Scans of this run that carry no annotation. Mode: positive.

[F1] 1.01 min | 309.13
m/z	Intensität
104.11	42
107.97	28
158.96	38
158.98	13
162.15	44
170.96	27
242.92	14
259.74	30
262.86	36
287.02	22
304.97	16
309.13	100
309.21	70
309.24	33

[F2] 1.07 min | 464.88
m/z	Intensität
113.97	50
121.96	70
272.07	48
282.90	45
303.33	48
309.83	43
312.88	47
320.89	44
322.10	61
329.88	45
335.87	47
340.43	59
342.86	65
349.88	48
350.88	43
351.88	50
367.38	46
375.85	44
376.63	62
377.21	57
381.49	49
387.34	54
388.88	43
392.83	46
393.84	43
394.85	62
405.60	46
407.84	43
411.86	56
412.81	57
414.88	46
432.33	53
438.43	48
446.86	100
448.32	50
464.87	61

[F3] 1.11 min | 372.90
m/z	Intensität
131.29	37
145.10	25
182.95	24
207.51	26
221.98	25
236.92	28
263.09	26
270.94	38
279.22	25
285.84	29
288.88	29
297.90	34
302.92	33
308.38	24
311.20	24
311.88	28
318.86	53
318.89	24
319.87	26
328.39	31
331.22	25
334.03	24
335.71	34
336.66	26
336.87	95
340.88	28
345.89	25
352.90	24
354.54	26
354.89	92
355.90	25
357.39	25
358.13	35
360.37	28
362.89	52
372.90	100

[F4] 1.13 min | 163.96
m/z	Intensität
101.03	55
106.97	38
107.46	39
115.97	43
116.93	32
118.95	24
119.70	26
121.94	46
124.75	67
124.97	100
125.98	43
125.98	34
127.04	13
130.04	41
133.87	35
133.98	70
134.05	14
134.73	12
134.94	46
134.98	45
135.98	42
136.95	49
138.18	17
139.99	29
142.55	36
142.57	28
142.73	12
142.99	43
143.05	12
144.00	41
144.99	84
151.98	61
152.95	45
157.60	13
159.00	37
163.96	40

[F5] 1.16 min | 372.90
m/z	Intensität
129.11	12
132.07	17
157.25	14
180.95	12
184.03	16
196.90	12
204.91	15
220.62	14
244.11	12
266.65	12
282.87	12
304.85	12
305.86	13
309.41	15
315.42	14
318.87	12
320.87	15
321.87	14
330.87	12
332.16	14
335.57	13
335.97	12
336.88	48
337.88	22
344.15	18
347.35	14
348.86	13
350.34	14
350.88	16
353.41	12
354.89	100
355.47	16
355.88	18
356.88	33
358.86	12
372.89	19

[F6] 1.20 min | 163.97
m/z	Intensität
97.96	20
106.96	22
107.21	23
107.96	27
124.97	45
124.99	11
125.47	29
125.99	34
133.98	100
134.48	32
134.94	8
135.48	30
136.94	23
137.45	7
142.98	36
143.56	8
144.00	47
151.99	26
161.97	34
164.26	17

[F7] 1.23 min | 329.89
m/z	Intensität
121.10	27
132.10	29
166.07	27
182.91	36
211.96	29
219.21	34
226.02	29
231.17	38
233.91	32
239.14	30
239.88	31
250.58	36
250.93	27
254.92	34
259.60	32
262.93	29
263.39	38
272.89	33
280.09	28
281.89	31
292.04	27
297.89	31
299.90	100
300.91	34
303.69	46
306.90	26
307.41	30
308.90	28
310.57	27
311.41	26
313.91	28
314.87	29
315.92	37
318.90	32
325.08	28
326.51	29

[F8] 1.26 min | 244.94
m/z	Intensität
140.96	25
150.10	24
152.97	20
161.92	19
164.98	21
174.95	22
177.43	26
178.93	19
180.94	20
185.08	21
186.91	24
191.92	23
191.95	22
192.96	25
194.91	26
197.07	21
198.14	24
199.58	21
202.08	20
203.12	21
207.14	23
209.93	18
212.92	21
213.93	19
216.08	32
221.92	25
221.94	32
222.43	24
222.95	19
223.43	29
226.93	22
230.93	100
232.92	20
234.02	22
239.93	21
244.94	27

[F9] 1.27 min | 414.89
m/z	Intensität
203.10	100
237.12	46
246.56	46
290.93	51
291.90	54
305.86	55
311.18	45
316.89	46
320.11	48
322.82	49
322.89	52
324.99	52
326.88	68
330.21	44
334.85	57
336.91	50
337.94	46
338.85	46
344.82	67
345.89	52
346.85	56
348.82	67
350.62	56
350.89	58
351.84	58
352.91	60
353.85	79
359.01	64
359.17	67
372.89	59
378.88	71
380.87	48
387.54	55
400.83	46
412.89	51
413.22	45

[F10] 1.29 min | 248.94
m/z	Intensität
94.84	50
97.23	68
97.97	57
110.01	60
117.09	61
147.40	55
170.13	47
171.96	61
175.05	57
175.90	59
183.94	49
187.94	48
191.94	59
194.45	68
200.94	48
202.95	58
204.95	49
205.92	55
207.00	57
209.09	57
209.96	54
211.93	49
212.95	54
214.92	62
216.94	48
219.18	57
224.45	66
226.45	100
226.95	49
230.93	57
231.94	57
234.48	60
238.43	49
241.94	52
243.93	50
244.99	52

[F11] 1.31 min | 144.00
m/z	Intensität
97.97	23
100.12	19
102.01	24
103.95	42
106.96	49
107.47	19
115.05	24
115.97	59
116.01	9
116.06	11
116.93	44
116.96	23
120.02	25
121.97	22
124.97	48
125.97	23
125.99	22
128.03	17
133.30	15
133.98	100
134.48	17
141.97	18

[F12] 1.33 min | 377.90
m/z	Intensität
213.91	52
264.36	48
278.86	52
288.88	43
291.40	51
291.85	52
303.88	56
311.38	59
314.88	60
316.85	55
318.88	46
319.38	45
321.19	58
321.38	47
328.44	53
329.86	52
329.89	75
330.89	42
331.38	42
333.37	55
334.03	44
334.21	50
338.20	42
338.87	44
341.56	48
346.88	52
348.35	44
350.38	100
351.38	58
355.51	44
355.90	48
356.92	42
357.87	49
361.89	46
362.94	44
369.16	50

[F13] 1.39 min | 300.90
m/z	Intensität
157.28	52
195.91	48
201.45	48
203.92	51
212.92	77
213.79	60
215.57	50
220.03	61
221.92	46
224.86	56
226.89	46
233.40	49
233.89	52
234.89	44
235.00	49
235.96	62
236.10	58
238.07	52
238.93	55
242.90	47
245.87	55
250.92	54
251.91	59
252.38	62
255.15	58
257.25	54
258.93	100
260.91	62
262.89	48
263.41	64
267.91	54
279.92	84
283.40	56
295.08	52
298.91	56
299.16	61

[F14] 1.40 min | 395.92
m/z	Intensität
172.07	63
232.94	50
248.03	54
254.06	50
268.91	59
298.41	64
298.89	51
299.67	68
301.41	56
312.89	68
320.09	60
320.87	68
322.84	52
327.87	62
328.39	67
330.57	67
336.82	56
336.89	100
337.40	56
341.93	53
343.07	66
347.66	74
349.39	51
351.88	53
355.53	56
355.74	58
355.88	50
362.89	70
368.87	61
370.38	59
374.89	52
377.91	93
385.84	51
386.19	76
394.19	57
395.92	100

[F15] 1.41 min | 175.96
m/z	Intensität
102.92	23
106.99	94
107.67	16
113.04	26
116.93	18
120.95	13
122.46	29
124.97	28
127.44	22
134.94	49
134.98	11
138.93	18
138.96	36
139.95	45
140.93	27
140.96	26
141.98	22
144.00	5
144.97	20
144.99	31
145.06	26
145.95	27
156.96	100
157.96	30
158.00	26
158.65	8
158.97	23
162.00	9
163.97	23
164.98	26
166.95	22
170.96	21
171.98	24
174.11	24
175.98	29
176.08	22

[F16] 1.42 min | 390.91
m/z	Intensität
198.13	46
201.10	48
227.53	61
273.86	49
274.85	50
297.94	50
304.40	40
306.91	100
308.90	40
320.38	47
325.30	47
325.81	44
325.88	42
326.54	61
328.89	43
329.32	49
331.88	45
332.42	45
334.85	75
337.92	53
346.89	45
347.87	51
348.86	45
350.94	41
351.39	55
354.38	50
354.88	54
355.88	43
359.88	48
366.87	44
368.55	45
368.91	46
380.37	43
384.20	54
384.64	51
391.18	45

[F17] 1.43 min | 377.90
m/z	Intensität
150.06	81
212.85	55
213.43	48
234.90	49
240.43	47
252.93	54
264.90	49
273.88	52
274.35	45
285.38	66
286.10	60
291.91	48
294.93	51
295.20	49
300.40	56
300.88	55
308.90	55
311.89	57
313.20	47
319.88	47
326.39	46
329.90	79
330.39	100
330.88	47
331.85	49
332.38	51
334.93	46
337.88	71
338.88	55
344.35	51
348.88	52
354.89	69
356.89	46
357.87	50
359.11	58
371.22	65

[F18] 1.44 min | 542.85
m/z	Intensität
314.86	43
323.85	49
350.88	41
368.89	57
372.37	38
374.82	43
386.90	51
395.89	43
419.86	41
428.85	79
441.81	38
446.86	62
447.86	38
448.89	40
449.82	42
453.11	38
459.80	52
460.83	47
464.87	100
466.88	59
467.58	49
469.30	42
471.78	54
477.80	42
480.49	51
480.85	48
482.10	64
482.85	52
487.78	49
489.49	67
489.83	54
498.50	83
498.79	54
507.50	70
510.00	42
512.82	62

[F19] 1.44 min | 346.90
m/z	Intensität
138.43	49
164.19	73
164.92	50
199.91	58
222.05	52
231.94	46
251.85	47
254.42	71
258.07	47
259.89	47
266.38	53
268.42	63
269.40	46
269.88	57
270.88	48
280.31	50
284.44	55
288.91	52
291.87	48
291.97	57
293.86	48
296.38	52
299.90	100
300.91	57
301.88	48
301.91	65
302.87	66
308.91	56
311.86	66
315.67	50
317.05	54
317.10	50
327.10	45
328.38	49
328.89	58
332.90	46

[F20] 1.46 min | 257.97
m/z	Intensität
116.45	22
143.48	24
149.50	22
156.07	23
158.93	27
159.93	24
160.98	20
169.54	23
172.98	25
176.94	20
185.05	25
196.97	21
198.92	28
200.94	26
214.92	24
215.08	26
216.94	48
219.40	20
220.43	26
220.75	36
223.06	20
226.41	27
230.93	21
232.93	32
233.92	22
234.44	28
234.95	100
235.93	24
236.42	23
237.95	25
246.96	24
250.94	21
252.96	50
253.48	20
253.96	32
257.97	29

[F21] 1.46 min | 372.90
m/z	Intensität
149.69	17
181.11	14
187.10	14
187.39	14
188.31	14
198.96	12
229.16	15
259.19	12
273.88	18
275.86	14
289.00	17
295.37	14
296.53	15
297.91	13
298.86	17
298.90	15
318.87	26
320.39	18
335.20	13
336.88	24
340.87	16
341.88	14
341.89	20
344.00	13
350.88	15
353.93	14
354.88	100
355.90	30
356.87	14
363.70	15
365.18	18
367.88	20
371.19	17
372.89	25
372.91	19
373.23	18

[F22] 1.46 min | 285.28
m/z	Intensität
138.50	41
149.93	48
152.96	38
158.93	39
173.00	39
190.92	37
198.93	45
202.86	38
210.41	54
214.92	45
222.02	39
224.89	41
227.14	42
229.57	46
234.40	45
236.92	47
242.91	95
243.40	40
243.42	46
243.90	37
244.94	98
245.09	42
249.88	37
250.92	37
252.41	57
254.42	47
254.94	46
255.38	51
258.94	41
260.92	88
265.03	45
265.42	50
269.92	100
270.42	47
272.92	46
283.23	42

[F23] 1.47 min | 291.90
m/z	Intensität
140.92	47
152.95	66
166.09	58
166.37	65
181.06	60
183.43	58
204.98	52
212.95	52
215.91	80
220.18	48
222.52	61
231.90	48
233.92	55
234.96	100
238.95	66
242.90	68
248.94	63
249.40	48
252.91	65
254.91	90
256.59	49
257.42	55
260.91	49
262.44	53
262.90	50
265.93	58
269.92	49
270.43	51
271.40	61
271.98	60
274.36	58
279.92	73
281.43	60
286.48	55
287.09	82
289.44	53

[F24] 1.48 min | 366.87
m/z	Intensität
116.07	56
247.13	61
261.07	59
264.87	95
266.85	71
270.42	82
274.57	73
280.41	60
281.91	75
283.41	75
283.87	71
289.07	57
290.91	71
291.86	81
292.92	60
299.91	64
300.91	64
302.91	66
303.83	84
314.90	70
316.07	61
320.89	73
321.42	65
321.87	64
323.23	67
325.87	71
334.69	57
337.22	57
337.90	74
339.89	57
340.87	60
341.23	86
343.90	59
345.55	100
364.70	60
365.36	60

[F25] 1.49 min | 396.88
m/z	Intensität
193.89	36
211.10	34
215.14	30
258.10	36
263.87	31
267.63	33
270.11	41
291.89	29
304.83	38
313.87	30
315.90	36
317.91	35
318.86	32
318.90	29
320.87	32
321.89	36
324.86	30
327.87	35
328.22	30
334.39	33
337.66	34
342.88	42
352.77	28
354.89	32
356.34	31
356.83	34
359.89	74
360.39	32
363.86	35
366.90	30
376.85	36
377.90	100
378.91	45
388.70	37
396.91	30
397.21	30

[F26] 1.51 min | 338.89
m/z	Intensität
120.08	44
177.11	52
224.88	50
250.92	56
263.88	46
271.61	41
272.41	47
272.88	82
280.87	43
280.90	53
281.90	42
285.56	57
290.90	90
292.89	100
294.42	53
296.92	45
298.88	47
299.37	61
305.87	42
307.59	50
308.90	80
309.86	47
310.21	43
310.39	59
310.91	56
311.92	45
313.92	51
318.90	53
321.21	59
321.88	50
328.90	48
329.89	43
331.39	55
333.91	57
334.50	55
339.19	45

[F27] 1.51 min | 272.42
m/z	Intensität
117.99	30
124.05	33
136.68	34
175.90	32
176.90	42
178.09	32
180.97	35
184.07	31
186.92	45
190.94	28
203.40	37
216.94	63
219.43	30
221.92	34
227.97	33
230.92	28
232.93	56
234.95	100
243.91	31
244.93	29
248.42	29
248.94	55
251.09	28
251.92	37
252.97	34
253.95	34
255.43	33
255.98	29
256.94	31
257.41	30
260.92	77
264.43	31
268.17	41
269.92	60
272.12	30
272.19	31

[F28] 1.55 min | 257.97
m/z	Intensität
100.99	34
122.74	45
124.01	37
133.99	53
140.92	39
174.16	38
180.99	41
181.98	46
183.44	37
187.46	48
195.00	34
198.93	68
200.45	39
208.44	41
211.91	36
212.92	80
216.94	76
221.94	63
222.75	35
222.91	39
223.42	38
224.71	46
225.93	44
229.93	41
230.94	46
233.93	37
234.95	100
236.95	51
238.91	50
241.45	35
242.43	44
242.93	74
244.93	36
252.06	42
252.95	92
258.06	51

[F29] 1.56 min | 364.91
m/z	Intensität
174.30	42
192.92	44
199.91	45
213.42	53
238.34	61
245.30	50
247.02	42
247.12	53
267.29	52
270.86	45
274.43	49
277.77	48
279.89	56
291.90	43
293.88	54
298.99	43
299.52	43
300.89	43
301.89	100
302.01	43
302.87	50
303.88	51
305.86	60
306.90	47
313.57	46
317.41	44
323.87	46
327.21	42
328.43	58
328.89	70
335.38	52
336.92	48
342.21	42
344.40	52
346.89	70
364.92	59

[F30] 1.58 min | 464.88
m/z	Intensität
196.91	32
253.12	34
271.73	34
320.90	50
329.89	32
330.40	47
333.16	32
336.89	55
344.52	30
351.22	43
355.52	31
358.38	31
360.88	41
365.83	33
369.42	44
369.86	38
377.29	37
383.54	36
387.83	40
389.88	44
390.85	31
392.82	42
394.85	33
396.86	34
401.36	35
407.86	31
418.87	51
425.25	37
428.86	32
435.83	36
443.14	31
443.84	35
448.86	41
453.23	33
453.51	32
464.87	100

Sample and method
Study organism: Montastraea annularis
MS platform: maXis
Sample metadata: method: maXis
Study: M annularis microbial community isolates
Accession: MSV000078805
